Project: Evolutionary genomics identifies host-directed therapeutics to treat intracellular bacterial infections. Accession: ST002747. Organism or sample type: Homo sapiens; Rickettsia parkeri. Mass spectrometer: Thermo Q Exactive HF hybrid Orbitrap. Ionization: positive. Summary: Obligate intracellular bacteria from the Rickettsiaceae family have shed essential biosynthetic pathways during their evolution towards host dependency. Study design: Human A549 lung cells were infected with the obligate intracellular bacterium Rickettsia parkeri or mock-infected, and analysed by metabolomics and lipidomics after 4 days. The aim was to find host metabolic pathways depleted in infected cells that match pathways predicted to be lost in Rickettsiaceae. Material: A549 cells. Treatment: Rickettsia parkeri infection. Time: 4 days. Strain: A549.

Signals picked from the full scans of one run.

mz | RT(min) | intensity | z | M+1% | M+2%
1082.9971 | 12.17 | 1.4e6 | 1 | 100 | -
850.7860 | 12.17 | 1.4e6 | - | - | -
902.8174 | 12.17 | 1.3e6 | 1 | 67 | -
1147.0261 | 12.17 | 1.2e6 | 1 | 67 | -
1110.0662 | 12.17 | 1.0e6 | - | - | -
462.3067 | 12.17 | 1.0e6 | - | - | -
1063.9788 | 12.17 | 8.3e5 | 1 | 87 | -
1030.9700 | 12.18 | 7.7e6 | 1 | 72 | 30
1056.9860 | 12.18 | 5.8e6 | 1 | 77 | -
1046.0338 | 12.18 | 4.5e6 | - | - | -
1038.9774 | 12.18 | 1.6e6 | - | - | -
957.9215 | 12.18 | 1.1e6 | - | - | -
701.6811 | 12.18 | 9.6e5 | 1 | 55 | -
548.5043 | 12.19 | 8.8e6 | 1 | 42 | 8
1059.0465 | 12.19 | 6.8e6 | 1 | 79 | -
1004.9543 | 12.19 | 4.8e6 | 1 | 70 | 22
612.5570 | 12.19 | 2.0e6 | - | - | -
1085.0634 | 12.19 | 1.7e6 | 1 | 89 | -
563.5405 | 12.19 | 1.4e6 | 1 | 39 | -
675.6655 | 12.19 | 1.2e6 | 1 | 52 | -
1019.0133 | 12.20 | 3.7e6 | - | - | -
979.9022 | 12.20 | 1.6e6 | 1 | 75 | 28
878.8149 | 12.20 | 1.5e6 | - | - | -
638.5726 | 12.20 | 1.4e6 | - | - | -
640.5879 | 12.20 | 1.2e6 | - | - | -
931.9054 | 12.20 | 8.5e5 | - | - | -
703.6963 | 12.20 | 7.9e5 | 1 | 53 | -
1033.0277 | 12.21 | 4.8e6 | 1 | 70 | 31
1076.9942 | 12.21 | 3.8e6 | 1 | 86 | -
922.9175 | 12.21 | 2.8e6 | 1 | 64 | 19
1123.0284 | 12.21 | 2.5e6 | 1 | 81 | -
391.2846 | 12.21 | 1.8e6 | - | - | -
1263.1873 | 12.21 | 1.2e6 | 1 | 113 | 53
1135.0737 | 12.21 | 1.1e6 | 1 | 88 | -
953.8878 | 12.21 | 1.1e6 | 1 | 80 | 32
677.6803 | 12.21 | 1.0e6 | 1 | 46 | -
1039.9826 | 12.21 | 9.6e5 | - | - | -
1441.2758 | 12.21 | 8.1e5 | 1 | 96 | 62
1026.9771 | 12.21 | 9.2e6 | 1 | 69 | -
1141.0837 | 12.21 | 3.4e6 | 1 | 77 | -
1155.0992 | 12.21 | 3.3e6 | 1 | 89 | -
1167.0989 | 12.21 | 1.5e6 | 1 | 72 | -
1181.1160 | 12.21 | 1.4e6 | 1 | 80 | -
1111.0730 | 12.21 | 1.3e6 | 1 | 66 | -
1052.9917 | 12.22 | 6.5e6 | 1 | 64 | -
1129.0835 | 12.22 | 4.3e6 | 1 | 80 | 30
1115.0680 | 12.22 | 3.7e6 | 1 | 91 | 37
988.9669 | 12.22 | 2.9e6 | 1 | 69 | -
1014.9829 | 12.22 | 1.1e6 | 1 | 93 | -
1121.0605 | 12.22 | 8.3e5 | 1 | 73 | -
962.9507 | 12.23 | 2.8e6 | 1 | 72 | 22
1079.0082 | 12.23 | 2.3e6 | 1 | 77 | -
1090.0554 | 12.23 | 2.1e6 | 1 | 31 | -
1104.0715 | 12.23 | 2.0e6 | 1 | 30 | -
1137.0900 | 12.24 | 9.0e5 | 1 | 67 | -
1040.9951 | 12.24 | 8.9e5 | 1 | 83 | -
1085.0156 | 12.24 | 2.2e6 | 1 | 75 | -
1074.0679 | 12.24 | 1.8e6 | - | - | -
584.5257 | 12.24 | 9.3e5 | - | - | -
506.4212 | 12.24 | 8.0e5 | - | - | -
1028.9934 | 12.25 | 5.3e6 | 1 | 72 | -
1087.0786 | 12.25 | 2.9e6 | 1 | 80 | -
1058.9986 | 12.25 | 1.8e6 | 1 | 73 | -
1113.0904 | 12.25 | 1.0e6 | 1 | 74 | -
1007.9335 | 12.25 | 8.5e5 | 1 | 73 | -
1125.0492 | 12.26 | 5.3e6 | 1 | 76 | -
1061.0602 | 12.26 | 4.7e6 | 1 | 71 | 29
1047.0445 | 12.26 | 4.0e6 | 1 | 82 | 31
981.9193 | 12.26 | 1.0e6 | 1 | 66 | 27
1209.1479 | 12.26 | 9.5e5 | 1 | 73 | -
1195.1307 | 12.26 | 8.2e5 | 1 | 81 | -
1331.2517 | 12.27 | 3.7e6 | 1 | 110 | 60
950.9488 | 12.27 | 3.5e6 | 1 | 63 | 22
1055.0075 | 12.27 | 3.0e6 | 1 | 74 | -
1183.1311 | 12.27 | 2.5e6 | 1 | 87 | -
1169.1154 | 12.27 | 2.1e6 | 1 | 93 | -
1081.0226 | 12.27 | 1.2e6 | 1 | 78 | -
1021.0300 | 12.27 | 1.0e6 | 1 | 62 | -
1073.0173 | 12.27 | 8.5e6 | 1 | 78 | 30
1157.1150 | 12.27 | 1.9e6 | 1 | 79 | 31
1143.0994 | 12.27 | 1.6e6 | 1 | 81 | 35
1016.9982 | 12.27 | 8.8e5 | 1 | 100 | -
990.9826 | 12.28 | 9.3e5 | 1 | 73 | 28
1113.0462 | 12.29 | 9.9e5 | 1 | 87 | -
1087.0314 | 12.29 | 9.0e5 | 1 | 69 | -
1031.0106 | 12.30 | 3.7e6 | 1 | 69 | -
1057.0243 | 12.30 | 1.5e6 | 1 | 72 | -
1115.1116 | 12.30 | 9.5e5 | 1 | 82 | 42
1127.0673 | 12.31 | 5.1e6 | 1 | 80 | 33
1005.9995 | 12.31 | 2.1e6 | 1 | 36 | 10
1211.1631 | 12.31 | 1.0e6 | 1 | 97 | 42
1197.1472 | 12.31 | 1.0e6 | 1 | 91 | 38
1089.0941 | 12.31 | 8.1e5 | 1 | 93 | 31
1075.0786 | 12.31 | 7.9e5 | 1 | 87 | 32
1102.0530 | 12.32 | 3.0e6 | 1 | 44 | -
1399.3152 | 12.32 | 2.1e6 | 1 | 117 | 67
492.4054 | 12.32 | 1.0e6 | - | - | -
1185.1465 | 12.32 | 1.0e6 | 1 | 83 | 31
1171.1275 | 12.32 | 9.1e5 | 1 | 82 | 38
230.1754 | 12.33 | 1.0e6 | - | - | -
228.1053 | 12.69 | 1.8e6 | - | - | -
235.2383 | 12.72 | 9.2e5 | 1 | 15 | -
353.1576 | 12.72 | 1.4e6 | 1 | 18 | -
397.1840 | 12.72 | 1.1e6 | 1 | 19 | -
226.9519 | 12.73 | 1.7e6 | - | - | -
430.9147 | 12.73 | 1.4e6 | 1 | 7 | -
498.9023 | 12.73 | 8.7e5 | - | - | -
362.9269 | 12.74 | 9.7e5 | - | - | -
242.1211 | 12.75 | 9.6e5 | 1 | 10 | -
245.2705 | 12.75 | 8.6e5 | 1 | 14 | -
